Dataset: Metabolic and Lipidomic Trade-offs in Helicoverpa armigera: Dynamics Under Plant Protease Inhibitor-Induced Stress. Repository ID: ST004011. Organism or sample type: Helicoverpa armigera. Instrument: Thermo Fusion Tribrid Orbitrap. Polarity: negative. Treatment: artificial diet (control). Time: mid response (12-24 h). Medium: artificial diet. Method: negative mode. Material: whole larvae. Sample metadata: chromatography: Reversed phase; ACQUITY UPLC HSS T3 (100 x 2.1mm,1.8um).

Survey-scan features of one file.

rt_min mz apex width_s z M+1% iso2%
8.46 432.8653 1.9e4 38 - - -
8.46 807.4731 1.5e4 29 - - -
8.46 240.9289 1.4e4 91 - - -
8.46 526.8564 1.4e4 101 - - -
8.46 827.5652 1.2e4 106 - - -
8.46 296.8904 1.2e4 50 - - -
8.46 487.2271 9.7e3 9 - - -
8.49 627.4404 9.6e4 9 1 38 27
8.49 609.4743 6.4e4 30 1 48 -
8.49 721.5269 6.0e4 22 1 47 -
8.49 399.1847 5.6e4 14 - - -
8.49 666.4540 4.4e4 9 1 49 -
8.49 583.4587 4.0e4 16 1 35 -
8.49 654.4592 3.3e4 7 - - -
8.49 683.4664 3.0e4 13 1 51 29
8.49 473.2830 2.7e4 23 1 30 -
8.49 381.1954 2.4e4 9 - - -
8.49 236.1056 2.2e4 21 - - -
8.49 710.4853 2.1e4 11 - - -
8.49 486.8185 2.0e4 21 - - -
8.49 553.4480 2.0e4 18 1 41 -
8.49 418.8308 1.9e4 54 - - -
8.49 746.5007 1.9e4 27 - - -
8.49 505.3329 1.8e4 14 - - -
8.49 599.3627 1.8e4 13 - - -
8.49 329.2700 1.7e4 18 - - -
8.49 775.5143 1.7e4 7 - - -
8.49 458.1452 1.6e4 9 - - -
8.49 659.4669 1.5e4 11 1 62 -
8.49 659.5264 1.2e4 45 - - -
8.49 351.2518 1.1e4 9 - - -
8.49 559.3433 1.0e4 16 - - -
8.49 625.4239 9.8e3 7 - - -
8.52 747.5156 5.9e4 29 1 44 -
8.52 807.5251 4.7e4 13 1 49 -
8.52 815.5030 3.8e4 14 1 38 -
8.52 536.8847 3.6e4 55 - - -
8.52 444.8913 3.2e4 101 - - -
8.52 1081.4632 3.2e4 79 - - -
8.52 376.9038 3.1e4 59 - - -
8.52 461.1445 2.8e4 9 - - -
8.52 743.5114 2.4e4 11 1 52 -
8.52 789.5201 2.3e4 20 1 66 -
8.52 603.4403 2.2e4 18 - - -
8.52 875.5113 2.1e4 11 1 51 -
8.52 470.1980 1.8e4 13 - - -
8.52 951.4784 1.8e4 14 1 63 -
8.52 377.0859 1.7e4 61 - - -
8.52 458.8796 1.4e4 23 - - -
8.52 943.5000 1.4e4 11 - - -
8.52 734.5225 1.4e4 16 - - -
8.52 409.1929 1.3e4 11 - - -
8.52 455.1459 1.2e4 11 - - -
8.52 459.1435 1.2e4 9 - - -
8.52 329.1527 1.2e4 9 - - -
8.52 460.1456 1.2e4 7 - - -
8.52 310.1742 1.1e4 23 - - -
8.52 458.8888 9.8e3 52 - - -
8.52 463.1466 9.8e3 7 - - -
8.55 645.4857 4.4e4 18 1 34 -
8.55 468.8970 4.0e4 50 - - -
8.55 564.4042 3.2e4 9 - - -
8.55 265.1482 3.2e4 16 - - -
8.55 1014.4793 3.0e4 75 1 38 -
8.55 631.4702 2.9e4 16 - - -
8.55 553.3211 2.2e4 11 - - -
8.55 883.4903 1.9e4 30 1 50 -
8.55 421.3095 1.7e4 7 - - -
8.55 332.9221 1.6e4 30 - - -
8.55 579.4638 1.6e4 32 - - -
8.55 1150.4540 1.3e4 80 - - -
8.55 322.9045 1.2e4 13 - - -
8.55 1019.4659 1.2e4 23 - - -
8.55 254.9171 9.3e3 25 - - -
8.58 926.5213 2.9e4 100 1 30 -
8.58 947.4962 1.9e4 95 - - -
8.58 834.5516 1.8e4 16 1 43 -
8.58 671.5014 1.8e4 16 - - -
8.58 322.9139 1.3e4 48 - - -
8.58 554.8059 1.3e4 54 - - -
8.58 443.2286 1.3e4 7 - - -
8.58 257.0520 1.0e4 99 - - -
8.58 390.9015 1.0e4 52 - - -
8.61 977.4931 3.6e4 18 1 44 -
8.61 1039.6293 2.4e4 9 - - -
8.61 309.2802 2.4e4 13 - - -
8.61 447.3483 2.2e4 11 - - -
8.61 1019.5647 2.2e4 9 1 53 -
8.61 864.5986 1.8e4 14 - - -
8.61 409.2055 1.7e4 13 - - -
8.61 776.5459 1.3e4 16 - - -
8.61 1113.4680 1.1e4 29 - - -
8.61 829.4886 1.1e4 23 - - -
8.61 483.2185 1.0e4 14 - - -
8.64 773.5314 9.5e4 31 1 56 -
8.64 841.5187 5.9e4 31 1 43 -
8.64 1075.5832 5.5e4 13 1 61 34
8.64 1000.6165 5.3e4 11 1 71 26
8.64 860.5671 5.0e4 18 1 52 -
8.64 879.5042 4.9e4 18 1 45 -
8.64 909.5065 4.2e4 16 1 44 -
8.64 1097.5810 4.2e4 9 1 65 27
8.64 1055.6148 2.4e4 11 1 81 -
8.64 983.5878 2.3e4 11 1 60 -
8.64 1045.4809 1.8e4 23 - - -
8.64 588.1709 1.6e4 16 - - -
8.64 1043.5126 1.6e4 11 1 59 -
8.64 359.1537 1.4e4 13 - - -
8.64 427.2154 1.3e4 16 - - -
8.64 1199.8724 1.2e4 11 - - -
8.67 701.4734 5.1e4 14 1 40 -
8.67 769.4608 2.7e4 14 - - -
8.67 506.2436 2.7e4 14 - - -
8.67 657.4853 1.8e4 16 1 50 -
8.67 603.4524 1.5e4 13 - - -
8.67 905.4362 1.4e4 13 - - -
8.67 973.4226 1.2e4 13 - - -
8.67 523.0898 1.1e4 104 - - -
8.67 557.2410 1.1e4 13 - - -
8.67 533.2799 1.0e4 13 - - -
8.70 730.5044 3.3e4 18 1 44 -
8.70 837.4482 1.8e4 14 1 56 -
8.70 907.4014 1.4e4 41 - - -
8.70 443.2662 1.2e4 14 - - -
8.70 578.1422 9.3e3 13 - - -
8.73 565.4481 6.2e4 84 - - -
8.73 818.5568 5.1e4 22 1 41 -
8.73 763.4998 3.6e4 27 1 51 -
8.73 777.4179 3.0e4 18 1 37 -
8.73 816.5409 2.8e4 25 1 49 -
8.73 439.3223 1.6e4 13 - - -
8.73 638.1532 1.3e4 11 - - -
8.73 991.4786 1.2e4 16 - - -
8.73 1048.5334 9.5e3 13 - - -
8.76 809.4890 5.8e4 20 1 53 21
8.76 691.5042 4.1e4 16 1 42 -
8.76 727.4889 3.4e4 18 - - -
8.76 831.4883 1.9e4 27 1 47 -
8.76 597.3930 1.6e4 18 - - -
8.76 980.5470 1.4e4 20 - - -
8.76 493.3898 1.2e4 29 - - -
8.76 1059.4660 1.1e4 11 - - -
8.79 607.4224 4.2e4 16 1 37 -
8.79 728.4895 3.0e4 23 1 47 -
8.79 912.5597 2.3e4 22 1 46 -
8.79 795.4765 2.2e4 16 1 49 -
8.79 863.4641 1.5e4 14 1 64 -
8.79 1046.5185 1.4e4 18 - - -
8.79 804.4833 1.1e4 14 - - -
8.79 786.8439 1.0e4 13 - - -
8.79 931.4514 9.9e3 13 - - -
8.82 623.3244 5.1e4 14 1 37 -
8.82 613.3883 4.6e4 16 1 43 32
8.82 757.5232 3.6e4 20 1 27 -
8.82 910.5438 3.0e4 18 1 60 -
8.82 978.5316 2.3e4 18 1 42 -
8.82 860.8485 1.9e4 16 - - -
8.82 691.3121 1.6e4 11 - - -
8.82 713.2939 1.6e4 11 - - -
8.85 724.8733 6.5e4 55 1 12 -
8.85 693.4954 6.4e4 16 1 49 -
8.85 751.4888 3.7e4 11 1 48 -
8.85 555.3168 2.3e4 7 - - -
8.85 691.4047 2.3e4 14 1 39 -
8.85 819.4764 2.3e4 14 - - -
8.85 807.4735 2.0e4 16 1 41 -
8.85 555.3623 1.8e4 16 - - -
8.85 672.8598 1.8e4 57 - - -
8.85 887.4632 1.7e4 9 - - -
8.85 850.8193 1.2e4 52 - - -
8.85 633.4366 1.0e4 47 - - -
8.88 539.3418 6.9e4 20 1 35 -
8.88 619.4224 3.0e4 16 - - -
8.88 609.3934 1.5e4 14 - - -
8.88 537.3592 1.4e4 13 - - -
8.88 710.4854 1.1e4 16 - - -
8.88 870.5301 1.1e4 13 - - -
8.88 899.4766 1.0e4 9 - - -
8.91 707.3995 8.7e4 16 1 42 -
8.91 782.4775 4.3e4 14 1 49 -
8.91 775.3860 1.7e4 13 - - -
8.91 729.3816 1.3e4 14 - - -
8.91 661.3945 1.3e4 13 - - -
8.94 656.4025 3.7e4 16 - - -
8.94 753.3895 1.3e4 14 - - -
8.94 1152.4036 9.4e3 11 - - -
8.97 1025.4542 8.5e4 18 1 53 20
8.97 1093.4417 6.3e4 14 1 49 20
8.97 739.5125 6.0e4 22 1 23 16
8.97 721.4938 5.9e4 14 1 50 33
8.97 743.4758 5.7e4 14 1 54 30
8.97 811.4634 5.1e4 14 1 58 28
8.97 1161.4292 4.4e4 14 1 60 -
8.97 879.4509 3.7e4 14 1 52 37
8.97 947.4384 3.5e4 14 1 45 37
8.97 1015.4260 2.5e4 18 1 52 43
8.97 883.4622 1.2e4 9 - - -
8.97 693.4092 1.1e4 34 - - -
9.00 767.4879 5.4e4 18 1 53 -
9.00 569.4795 4.1e4 27 1 38 -
9.00 776.5459 2.5e4 16 1 43 -
9.00 770.4959 2.2e4 13 - - -
9.00 581.3525 2.1e4 29 1 44 -
9.00 575.4592 1.9e4 16 - - -
9.00 780.4832 1.7e4 27 - - -
9.00 709.4278 1.6e4 32 - - -
9.00 806.4958 1.4e4 29 - - -
9.00 951.4502 1.2e4 9 - - -
9.00 642.4440 1.2e4 18 - - -
9.03 495.4060 6.5e4 16 1 30 -
9.03 681.5440 5.1e4 25 1 35 -
9.03 505.3330 4.1e4 16 1 37 -
9.03 693.5431 1.1e4 32 - - -
9.03 964.5878 9.8e3 7 - - -
9.03 975.3884 9.6e3 34 - - -
9.06 797.4421 4.8e4 23 1 48 -
9.06 341.3063 4.4e4 22 1 21 -
9.06 758.4777 3.5e4 14 1 47 -
9.06 796.5146 2.9e4 16 1 44 -
9.06 771.4264 2.7e4 40 1 42 -
9.06 566.4516 2.6e4 88 - - -
9.06 733.5150 2.5e4 13 1 34 -
9.06 1083.4134 1.8e4 14 1 44 -
9.06 561.4529 1.7e4 38 - - -
9.06 497.4217 1.1e4 32 - - -
9.06 597.5007 1.0e4 23 - - -
9.09 635.4514 8.4e4 41 1 38 -
9.09 729.4545 8.4e4 25 1 41 -
9.09 846.5299 4.9e4 14 1 57 18
9.09 629.4556 3.7e4 22 1 57 28
9.09 864.5981 2.0e4 14 1 55 -
9.12 703.4389 4.2e4 40 1 43 -
9.12 609.4856 4.1e4 22 1 39 -
9.12 641.4406 2.8e4 23 - - -
9.12 933.4169 2.5e4 22 1 48 -
9.12 651.4370 1.7e4 38 1 55 -
9.12 517.3904 1.6e4 18 - - -
9.12 839.4138 1.6e4 43 1 46 -
9.12 609.5218 1.6e4 11 - - -
9.12 753.4639 1.4e4 23 - - -
9.12 778.5037 1.4e4 13 - - -
9.12 545.4215 1.4e4 34 - - -
9.12 1069.3915 1.2e4 18 - - -
9.12 725.5009 1.1e4 11 - - -
9.12 355.3219 1.1e4 13 - - -
9.12 855.4014 1.0e4 16 - - -
9.15 595.4852 8.9e4 25 1 16 -
9.15 705.4204 3.7e4 14 1 36 -
9.15 865.4294 3.6e4 22 1 39 -
9.15 654.4233 2.9e4 13 1 42 -
9.15 535.4374 2.7e4 34 1 35 -
9.15 591.4260 1.9e4 23 - - -
9.15 1001.4042 1.9e4 18 1 42 -
9.15 589.4103 1.5e4 18 - - -
9.15 719.4258 1.2e4 23 1 53 -
9.15 638.8253 9.6e3 50 - - -
9.18 723.5426 5.8e4 16 1 45 -
9.18 432.3611 3.3e4 13 1 32 -
9.18 938.4396 2.4e4 13 1 59 -
9.18 787.4138 1.4e4 22 - - -
9.21 647.5012 8.7e4 14 1 40 12
9.21 617.4211 8.3e4 13 1 38 -
9.21 802.4649 6.0e4 14 1 49 -
9.21 547.4375 4.7e4 34 1 37 -
9.21 589.2979 4.2e4 20 1 34 37
9.21 607.3924 3.8e4 13 1 32 39
9.21 870.4523 3.2e4 13 1 55 -
9.21 731.3987 1.9e4 14 - - -
9.21 689.4254 1.9e4 14 - - -
9.21 1006.4264 1.5e4 11 - - -
9.21 572.4414 1.2e4 56 - - -
9.21 634.4117 1.2e4 9 - - -
9.21 715.4891 1.1e4 14 - - -
9.21 594.8429 1.1e4 31 - - -
9.21 1137.3783 1.1e4 32 - - -
9.21 1074.4152 1.1e4 9 - - -
9.21 570.4724 9.6e3 27 - - -
9.24 729.5044 6.9e4 16 - - -
9.24 409.3115 6.0e4 29 1 28 -
9.24 550.4477 6.0e4 14 1 40 -
9.24 797.4919 3.9e4 16 1 53 -
9.24 792.8610 3.2e4 29 - - -
9.24 540.4194 2.9e4 11 1 39 -
9.24 1026.4917 2.9e4 16 1 55 -
9.24 933.4670 2.0e4 14 1 76 -
9.24 1094.4787 1.7e4 13 1 68 -
9.24 703.4891 1.7e4 23 1 57 -
9.24 664.4255 1.4e4 11 - - -
9.24 567.4384 1.3e4 9 - - -
9.24 643.4381 1.1e4 11 - - -
9.24 296.8904 1.1e4 34 - - -
9.24 725.8766 1.0e4 16 - - -
9.24 786.8438 1.0e4 23 - - -
9.24 1069.4408 1.0e4 9 - - -
9.27 890.5173 6.8e4 14 1 46 -
9.27 746.4983 3.5e4 18 1 42 -
9.27 958.5046 3.2e4 16 1 55 -
9.27 782.8320 2.3e4 25 - - -
9.27 1162.4666 1.4e4 11 - - -
9.27 621.4853 1.2e4 13 - - -
9.27 366.8749 1.0e4 13 - - -
9.30 757.5228 6.7e4 18 1 15 -
9.30 569.3526 5.2e4 16 1 40 -
9.30 555.4423 3.2e4 34 1 38 -
9.30 587.4685 1.5e4 31 - - -
9.30 345.1044 1.4e4 72 - - -
9.30 771.4768 9.4e3 16 - - -
9.33 881.5195 9.1e4 16 1 48 14
9.33 899.4911 5.5e4 14 1 50 16
9.33 571.4377 3.1e4 47 - - -
9.33 967.4788 2.9e4 13 - - -
9.33 517.2667 1.9e4 13 - - -
9.33 1103.4536 1.8e4 14 - - -
9.33 883.4532 1.7e4 13 1 76 -
9.33 459.3273 1.5e4 14 - - -
9.33 717.4720 1.3e4 14 - - -
9.33 694.4982 1.2e4 9 - - -
9.33 581.3846 1.0e4 24 - - -
9.33 611.4905 1.0e4 45 - - -
9.36 661.4828 6.8e4 16 1 38 39
9.36 741.5531 5.5e4 14 1 53 -
9.36 785.4887 3.3e4 13 1 60 -
9.36 617.4672 2.5e4 14 - - -
9.36 1035.4664 1.9e4 14 - - -
9.36 697.4545 1.6e4 11 - - -
9.36 949.5062 1.5e4 16 - - -
9.36 291.1969 1.3e4 24 - - -
9.36 791.5336 1.2e4 38 - - -
9.36 405.2033 9.9e3 54 - - -
9.36 739.4969 9.7e3 9 - - -
9.39 629.4678 9.4e4 14 1 38 12
9.39 714.5106 6.8e4 20 1 43 -
9.39 993.4945 4.5e4 20 1 53 -
9.39 1061.4820 3.9e4 16 1 51 -
9.39 912.5595 3.5e4 20 1 52 -
9.39 1129.4694 2.4e4 18 1 59 -
9.39 575.4944 2.0e4 11 - - -
9.39 379.2689 1.5e4 112 - - -
9.39 753.4175 1.5e4 35 - - -
9.39 1048.5339 1.4e4 7 - - -
9.39 1197.4573 1.2e4 16 - - -
9.42 925.5046 6.9e4 22 1 47 -
9.42 714.5156 6.5e4 20 1 44 -
9.42 669.4958 5.7e4 14 1 46 -
9.42 707.4667 5.7e4 16 1 48 -
9.42 701.4999 4.5e4 13 1 42 -
9.42 765.5148 3.8e4 24 1 45 -
9.42 659.4666 2.2e4 14 - - -
9.42 980.5463 1.9e4 20 1 52 -
9.42 411.3847 1.8e4 13 - - -
9.42 435.3614 1.3e4 18 - - -
9.42 791.4788 1.2e4 13 - - -
9.42 722.4777 1.2e4 22 - - -
9.42 834.5115 1.1e4 14 - - -
9.45 677.5006 7.8e4 15 1 44 -
9.45 705.5199 5.8e4 15 1 37 -
9.45 473.3641 4.9e4 13 1 39 -
9.45 818.5565 4.0e4 24 1 59 -
9.45 667.4716 3.4e4 15 1 51 -
9.45 693.4511 2.6e4 22 1 58 -
9.45 735.4522 2.4e4 22 - - -
9.45 563.4330 2.0e4 18 - - -
9.45 647.4784 1.9e4 13 - - -
9.45 973.3650 1.5e4 20 - - -
9.45 1151.9440 1.2e4 17 - - -
9.48 549.2205 9.6e4 16 1 32 12
9.48 847.4191 8.3e4 24 1 39 11
9.48 633.4273 4.6e4 22 1 52 23
9.48 915.4053 4.0e4 24 1 60 -
9.48 983.3935 3.6e4 24 1 54 -
9.48 701.4144 2.8e4 24 1 52 -
9.48 769.4027 2.4e4 22 - - -
9.48 638.4644 2.4e4 26 1 38 -
9.48 1051.3814 2.2e4 20 1 47 -
9.48 837.3903 2.0e4 24 1 44 -
9.48 810.5303 1.9e4 20 1 40 -
9.48 576.4442 1.8e4 20 - - -
9.48 989.4703 1.7e4 13 - - -
9.48 445.3904 1.6e4 20 - - -
9.48 1187.3554 1.5e4 13 - - -
9.48 660.4469 1.5e4 24 - - -
9.48 1119.3687 1.4e4 22 - - -
9.48 694.4906 1.2e4 9 - - -
9.48 681.4227 1.2e4 11 - - -
9.48 675.3950 9.3e3 17 - - -
9.51 597.3804 7.2e4 15 1 43 -
9.51 785.5073 6.9e4 15 1 39 -
9.51 735.5303 5.8e4 13 - - -
9.51 853.4949 4.3e4 15 1 42 -
9.51 581.4793 3.1e4 40 1 38 -
9.51 752.4496 2.5e4 11 1 38 -
9.51 775.5477 1.7e4 45 - - -
9.51 820.4369 1.7e4 11 - - -
9.51 623.5010 1.6e4 15 - - -
9.51 905.3777 1.5e4 20 - - -
9.51 947.3975 1.5e4 9 - - -
9.51 1057.4579 1.5e4 11 - - -
9.51 561.4161 1.3e4 7 - - -
9.51 1041.3525 1.0e4 16 - - -
9.54 741.5280 6.4e4 19 - - -
